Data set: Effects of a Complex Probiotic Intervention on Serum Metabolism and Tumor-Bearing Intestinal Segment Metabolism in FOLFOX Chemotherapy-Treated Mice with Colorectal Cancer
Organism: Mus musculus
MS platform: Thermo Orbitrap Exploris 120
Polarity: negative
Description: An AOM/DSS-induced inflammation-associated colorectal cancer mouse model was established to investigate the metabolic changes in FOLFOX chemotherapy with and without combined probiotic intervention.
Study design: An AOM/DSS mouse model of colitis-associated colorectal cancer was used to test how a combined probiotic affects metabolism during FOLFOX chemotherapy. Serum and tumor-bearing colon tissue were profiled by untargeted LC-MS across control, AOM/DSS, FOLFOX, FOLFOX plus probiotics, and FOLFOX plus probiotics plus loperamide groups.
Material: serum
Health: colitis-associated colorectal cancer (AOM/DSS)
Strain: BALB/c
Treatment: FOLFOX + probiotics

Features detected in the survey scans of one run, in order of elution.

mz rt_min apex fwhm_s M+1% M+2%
305.054 2.18 5.0e5 4 - -
333.103 2.18 4.8e5 3 - -
599.374 2.18 4.5e5 5 - -
129.036 2.18 4.1e5 3 - -
300.049 2.18 4.0e5 4 - -
335.065 2.18 3.4e5 4 - -
860.599 2.18 3.3e5 3 42 -
283.190 2.18 3.1e5 6 - -
235.027 2.18 2.6e5 3 - -
805.606 2.18 2.5e5 4 61 -
862.614 2.18 1.9e5 3 - -
119.946 2.18 1.9e5 20 - -
670.341 2.18 1.8e5 3 - -
908.597 2.18 1.8e5 4 - -
888.631 2.18 1.7e5 4 - -
319.087 2.18 1.6e5 4 - -
374.125 2.18 1.5e5 2 - -
912.630 2.18 1.4e5 4 - -
885.601 2.18 1.2e5 4 - -
286.034 2.18 1.1e5 6 - -
294.178 2.18 1.1e5 8 - -
210.949 2.18 1.0e5 12 - -
208.985 2.18 7.1e4 14 - -
189.040 2.20 1.7e6 3 - -
207.086 2.20 1.5e6 4 - -
301.072 2.20 1.4e6 3 - -
103.045 2.20 1.4e6 4 - -
636.349 2.20 1.2e6 2 - -
147.066 2.20 1.0e6 3 - -
134.894 2.20 6.3e5 11 - -
614.365 2.20 6.1e5 3 37 -
261.028 2.20 3.2e5 5 - -
202.964 2.20 2.2e5 3 - -
136.891 2.20 2.0e5 11 - -
407.279 2.20 1.8e5 4 - -
188.017 2.20 1.7e5 4 - -
160.998 2.20 1.5e5 3 - -
284.990 2.20 1.1e5 4 - -
295.190 2.20 9.7e4 5 - -
242.175 2.20 8.0e4 9 - -
307.263 2.20 7.6e4 9 - -
325.183 2.20 6.5e4 6 - -
592.323 2.21 8.1e5 3 - -
201.062 2.21 6.3e5 8 - -
185.042 2.21 5.9e5 5 - -
253.143 2.21 3.2e5 5 - -
287.057 2.21 2.8e5 4 - -
638.364 2.21 2.4e5 3 - -
201.069 2.21 1.7e5 7 - -
163.840 2.21 7.1e4 12 - -
85.029 2.21 6.5e4 6 - -
146.965 2.22 2.1e6 12 - -
255.159 2.22 1.1e6 4 - -
257.175 2.22 9.0e5 4 15 -
570.339 2.22 6.3e5 3 - -
302.054 2.22 3.2e5 3 - -
254.220 2.22 1.1e5 10 - -
246.980 2.22 9.4e4 8 - -
861.546 2.22 5.4e4 6 - -
209.948 2.23 5.7e5 15 - -
187.030 2.23 1.1e5 5 - -
243.898 2.23 1.0e5 13 - -
248.972 2.23 4.5e4 48 - -
464.156 2.23 4.0e4 3 - -
888.557 2.23 3.4e4 6 - -
73.029 2.24 1.4e6 2 - -
115.020 2.24 3.9e5 4 - -
117.055 2.24 2.8e5 4 - -
540.329 2.24 1.6e5 4 - -
235.038 2.24 1.3e5 3 - -
247.062 2.24 9.6e4 6 - -
289.072 2.24 8.6e4 3 - -
190.858 2.24 7.7e4 8 - -
100.022 2.24 7.0e4 4 - -
830.589 2.24 6.2e4 3 - -
144.012 2.24 4.8e4 4 - -
243.967 2.24 4.7e4 4 - -
153.992 2.24 4.1e4 9 - -
804.572 2.24 3.9e4 3 - -
245.092 2.26 1.7e5 18 22 -
568.360 2.26 1.3e5 4 32 -
191.055 2.26 9.8e4 3 - -
275.056 2.26 9.7e4 6 - -
158.118 2.26 9.6e4 4 - -
802.557 2.26 9.3e4 4 - -
509.238 2.26 7.6e4 3 - -
289.036 2.26 7.5e4 5 - -
173.026 2.26 7.2e4 6 - -
850.557 2.26 6.6e4 4 - -
171.946 2.26 6.5e4 5 - -
135.894 2.26 5.7e4 9 - -
118.992 2.26 5.6e4 30 - -
188.971 2.26 5.5e4 3 - -
854.587 2.26 5.5e4 3 - -
207.050 2.26 4.4e4 4 - -
201.112 2.26 4.2e4 3 - -
878.588 2.26 4.0e4 3 - -
167.836 2.26 3.6e4 14 - -
262.024 2.26 3.5e4 9 - -
111.008 2.26 2.9e4 14 - -
242.077 2.27 9.5e5 4 11 -
395.099 2.27 9.0e5 3 14 -
217.052 2.27 4.3e5 8 - -
231.067 2.27 2.8e5 4 - -
394.102 2.27 2.2e5 3 - -
202.987 2.27 1.8e5 5 - -
480.076 2.27 1.3e5 4 - -
445.125 2.27 1.0e5 3 - -
188.092 2.27 9.8e4 5 - -
747.563 2.27 8.4e4 4 - -
335.078 2.27 7.7e4 4 - -
216.123 2.27 7.4e4 4 - -
278.054 2.27 6.9e4 4 - -
523.253 2.27 6.8e4 4 - -
355.075 2.27 5.0e4 3 - -
288.985 2.27 4.6e4 5 - -
187.009 2.27 4.5e4 4 - -
219.018 2.27 4.4e4 7 - -
144.045 2.27 3.8e4 11 - -
332.109 2.27 3.8e4 3 - -
319.047 2.27 3.1e4 9 - -
120.020 2.27 3.0e4 21 - -
125.035 2.27 2.7e4 7 - -
225.051 2.27 2.6e4 3 - -
132.012 2.27 2.2e4 4 - -
306.057 2.28 2.1e6 4 9 -
328.039 2.28 6.3e5 4 10 -
269.066 2.28 3.9e5 3 - -
153.030 2.28 2.1e5 4 - -
344.013 2.28 1.9e5 4 - -
487.130 2.28 1.7e5 3 - -
218.121 2.28 1.6e5 3 - -
301.020 2.28 1.5e5 4 - -
183.040 2.28 1.3e5 4 - -
127.001 2.28 1.3e5 6 - -
216.055 2.28 1.2e5 7 - -
316.994 2.28 8.0e4 3 - -
350.064 2.28 7.5e4 3 - -
175.097 2.28 6.7e4 3 - -
253.030 2.28 5.6e4 26 - -
220.178 2.28 5.6e4 35 - -
302.098 2.28 5.3e4 4 - -
142.975 2.28 5.2e4 6 - -
265.043 2.28 5.2e4 4 - -
893.608 2.28 4.5e4 9 - -
303.017 2.28 4.4e4 4 - -
841.577 2.28 4.3e4 11 - -
305.073 2.28 4.0e4 3 - -
401.971 2.28 3.2e4 3 - -
327.252 2.28 3.0e4 25 - -
92.928 2.28 3.0e4 4 - -
126.056 2.28 2.4e4 4 - -
283.256 2.29 1.1e5 6 - -
249.185 2.29 8.2e4 5 - -
599.318 2.29 8.1e4 3 - -
224.004 2.29 3.8e4 22 - -
325.064 2.29 3.2e4 3 - -
866.583 2.29 3.2e4 10 - -
311.222 2.29 2.9e4 24 - -
141.016 2.30 1.1e6 4 - -
393.263 2.30 4.7e4 4 - -
154.947 2.30 3.3e4 8 - -
357.213 2.31 2.9e5 4 - -
307.154 2.31 1.1e5 4 - -
261.133 2.31 3.4e4 3 - -
213.185 2.31 2.5e4 18 - -
135.045 2.31 2.5e4 16 - -
843.656 2.33 1.4e5 3 63 -
293.092 2.33 6.4e4 4 - -
263.164 2.33 5.1e4 4 - -
239.059 2.33 3.0e4 37 - -
119.034 2.34 3.1e5 12 - -
145.014 2.34 1.8e5 17 - -
158.061 2.34 9.2e4 14 - -
269.175 2.34 6.7e4 11 - -
253.049 2.34 5.6e4 3 - -
216.980 2.34 5.3e4 5 - -
274.104 2.34 4.9e4 15 - -
871.688 2.34 4.8e4 9 - -
144.066 2.34 3.2e4 8 - -
194.045 2.34 3.0e4 4 - -
239.076 2.34 3.0e4 18 - -
315.181 2.34 2.7e4 9 - -
252.978 2.35 1.9e5 3 - -
353.929 2.35 1.7e5 4 - -
268.952 2.35 1.5e5 4 - -
494.096 2.35 1.2e5 3 - -
315.973 2.35 1.2e5 4 - -
205.028 2.35 9.9e4 15 - -
276.076 2.35 7.6e4 10 - -
331.948 2.35 7.1e4 3 - -
167.020 2.35 6.6e4 5 - -
337.955 2.35 6.1e4 4 - -
267.159 2.35 6.0e4 6 - -
414.231 2.35 5.7e4 3 - -
232.118 2.35 5.5e4 3 - -
369.903 2.35 5.4e4 4 - -
345.137 2.35 4.6e4 3 - -
438.907 2.35 4.5e4 4 - -
151.039 2.35 4.4e4 5 - -
468.103 2.35 4.4e4 10 - -
454.881 2.35 4.2e4 4 - -
141.013 2.35 2.5e4 5 - -
86.024 2.35 2.5e4 17 - -
846.616 2.35 2.4e4 8 - -
195.905 2.35 2.4e4 4 - -
294.993 2.35 2.2e4 4 - -
277.073 2.37 2.6e5 10 10 -
815.626 2.37 1.4e5 2 - -
410.199 2.37 1.1e5 4 - -
683.099 2.37 8.1e4 46 - -
287.131 2.37 5.9e4 3 - -
617.272 2.37 5.4e4 4 - -
175.035 2.37 4.5e4 6 - -
137.010 2.37 4.3e4 20 - -
227.103 2.37 3.2e4 3 - -
307.083 2.37 2.9e4 6 - -
267.090 2.37 2.5e4 13 - -
412.215 2.38 1.7e5 4 26 -
686.329 2.38 1.1e5 3 - -
261.124 2.38 1.1e5 2 - -
223.169 2.38 4.8e4 7 - -
185.154 2.38 2.2e4 17 - -
521.238 2.39 7.4e4 4 - -
213.149 2.39 2.9e4 8 - -
135.970 2.39 2.3e4 17 - -
258.178 2.39 2.2e4 3 - -
141.016 2.40 1.2e6 6 - -
215.032 2.40 4.5e5 9 9 27
116.972 2.40 2.5e4 14 - -
283.077 2.42 1.5e6 5 9 2
256.058 2.42 3.9e5 5 9 35
186.076 2.42 1.5e5 4 - -
220.082 2.42 5.6e4 7 - -
192.856 2.42 4.2e4 8 - -
217.877 2.42 3.9e4 16 - -
280.103 2.42 2.2e4 3 - -
242.051 2.43 3.7e5 8 7 -
982.526 2.43 2.6e5 2 57 -
386.200 2.43 1.8e5 4 - -
188.082 2.43 1.2e5 5 - -
349.057 2.43 7.7e4 7 - -
363.073 2.43 3.4e4 4 - -
348.061 2.43 3.0e4 3 - -
195.932 2.43 2.3e4 8 - -
690.289 2.44 4.6e5 3 36 -
285.093 2.44 2.0e5 4 - -
236.078 2.44 9.1e4 4 - -
258.074 2.44 6.9e4 5 - -
222.098 2.44 5.4e4 4 - -
308.076 2.44 4.4e4 3 - -
144.102 2.44 4.0e4 3 - -
309.170 2.44 3.7e4 4 - -
367.104 2.44 3.4e4 7 - -
175.097 2.44 3.3e4 4 - -
525.033 2.44 3.1e4 3 - -
346.025 2.44 2.5e4 7 - -
384.184 2.45 5.3e5 3 21 -
643.287 2.45 2.4e5 3 - -
666.289 2.45 2.2e5 3 31 -
465.144 2.45 1.8e5 3 - -
646.321 2.45 1.5e5 4 - -
437.073 2.45 1.3e5 4 - -
261.087 2.45 7.7e4 3 - -
147.066 2.45 3.7e4 6 - -
227.139 2.45 3.1e4 5 - -
327.071 2.45 3.0e4 8 - -
299.073 2.45 2.9e4 10 - -
101.060 2.45 2.9e4 12 - -
192.958 2.45 2.7e4 18 - -
480.118 2.45 2.5e4 7 - -
620.459 2.45 2.3e4 8 - -
536.111 2.45 2.2e4 7 - -
599.319 2.47 6.4e5 2 - -
130.050 2.47 5.4e5 4 6 -
537.233 2.47 2.1e5 4 - -
202.108 2.47 1.6e5 4 - -
336.071 2.47 7.7e4 2 - -
229.007 2.47 6.1e4 7 - -
223.020 2.47 2.2e4 11 - -
166.036 2.48 2.1e5 4 - -
229.032 2.48 5.9e4 4 - -
539.240 2.48 5.7e4 3 - -
251.014 2.48 4.6e4 4 - -
181.047 2.48 3.7e4 3 - -
244.043 2.48 2.8e4 3 - -
281.263 2.48 2.2e4 15 - -
211.170 2.48 2.2e4 3 - -
595.287 2.49 3.2e5 2 - -
261.007 2.49 1.6e5 6 - -
515.240 2.49 8.0e4 3 - -
244.896 2.49 3.2e4 8 - -
240.046 2.49 3.1e4 15 - -
647.320 2.52 5.6e4 6 - -
568.266 2.52 4.5e4 4 - -
301.201 2.52 4.0e4 5 - -
236.991 2.52 2.2e4 13 - -
643.287 2.53 1.2e6 3 34 14
314.064 2.53 2.5e5 14 14 35
360.184 2.53 2.0e5 3 - -
544.266 2.53 1.1e5 9 31 -
212.023 2.53 8.1e4 3 - -
260.077 2.53 6.8e4 14 - -
405.047 2.53 6.4e4 3 - -
283.967 2.53 5.9e4 5 - -
157.994 2.53 3.5e4 17 - -
368.944 2.53 3.0e4 4 - -
171.138 2.53 2.8e4 17 - -
277.103 2.53 2.5e4 13 - -
223.797 2.53 2.5e4 14 - -
283.284 2.53 2.4e4 19 - -
236.952 2.53 2.3e4 4 - -
203.988 2.53 2.3e4 20 - -
141.016 2.54 1.7e6 16 - -
358.168 2.54 1.5e6 4 18 -
98.024 2.54 1.4e6 12 - -
395.099 2.54 1.1e6 3 15 -
109.040 2.54 6.9e5 27 7 -
701.290 2.54 3.8e5 3 - -
704.264 2.54 3.4e5 3 - -
106.041 2.54 3.3e5 30 7 -
139.026 2.54 3.2e5 3 - -
165.005 2.54 2.8e5 4 - -
437.073 2.54 2.8e5 3 13 -
717.263 2.54 2.6e5 3 - -
394.102 2.54 2.5e5 3 - -
720.238 2.54 2.4e5 3 - -
381.083 2.54 2.4e5 2 - -
140.010 2.54 2.4e5 3 - -
123.902 2.54 2.3e5 55 - -
267.993 2.54 2.2e5 4 - -
841.264 2.54 2.2e5 3 - -
194.905 2.54 1.9e5 4 - -
96.020 2.54 1.8e5 3 - -
253.144 2.54 1.6e5 4 21 -
132.867 2.54 1.5e5 24 - -
308.076 2.54 1.5e5 3 - -
184.012 2.54 1.4e5 3 - -
342.086 2.54 1.3e5 13 26 -
367.038 2.54 1.3e5 3 - -
455.084 2.54 1.3e5 3 - -
95.025 2.54 1.1e5 11 - -
160.040 2.54 1.0e5 6 - -
404.994 2.54 9.8e4 4 - -
389.020 2.54 9.6e4 4 - -
97.004 2.54 8.2e4 3 - -
121.029 2.54 8.1e4 54 - -
300.951 2.54 7.6e4 4 - -
436.076 2.54 7.2e4 3 - -
200.042 2.54 6.6e4 6 - -
480.077 2.54 6.5e4 3 - -
380.087 2.54 6.5e4 2 - -
229.064 2.54 5.9e4 3 - -
489.971 2.54 5.6e4 4 - -
112.015 2.54 5.5e4 12 - -
157.036 2.54 5.4e4 6 - -
170.833 2.54 4.9e4 13 - -
299.185 2.54 4.6e4 4 - -
157.123 2.54 4.6e4 39 - -
158.938 2.54 4.5e4 17 - -
206.045 2.54 4.3e4 6 - -
102.031 2.54 3.6e4 14 - -
88.004 2.54 3.6e4 7 - -
83.025 2.54 3.4e4 3 - -
172.830 2.54 3.2e4 16 - -
299.005 2.54 3.1e4 14 - -
126.905 2.54 3.0e4 21 - -
195.905 2.54 2.9e4 5 - -
352.970 2.54 2.7e4 4 - -
82.030 2.54 2.5e4 11 - -
127.026 2.54 2.3e4 6 - -
265.074 2.54 2.2e4 19 - -
211.133 2.54 2.2e4 6 - -
173.026 2.55 1.4e5 4 - -
205.122 2.55 3.9e4 3 - -
341.004 2.55 3.8e4 3 - -
505.945 2.55 3.7e4 3 - -
220.031 2.55 3.6e4 5 - -
473.997 2.55 3.6e4 4 - -
249.112 2.55 3.5e4 3 - -
283.242 2.55 2.2e4 7 - -
282.083 2.57 5.6e4 4 - -
264.021 2.57 3.1e4 4 - -
595.287 2.58 1.6e6 3 31 -
243.159 2.58 1.9e5 6 - -
298.140 2.58 1.5e5 3 - -
356.170 2.58 4.8e4 21 - -
148.970 2.58 3.7e4 10 - -
263.037 2.58 3.4e4 6 - -
325.088 2.59 1.5e6 7 11 2
341.083 2.59 1.1e6 13 - -
254.014 2.59 6.3e5 30 7 -
571.287 2.59 5.6e5 3 26 -
322.060 2.59 2.5e5 4 15 -
204.030 2.59 1.9e5 6 - -
303.093 2.59 1.6e5 3 - -
203.045 2.59 1.4e5 14 - -
425.123 2.59 8.6e4 3 - -
225.149 2.59 7.9e4 6 - -
330.030 2.59 7.4e4 3 - -
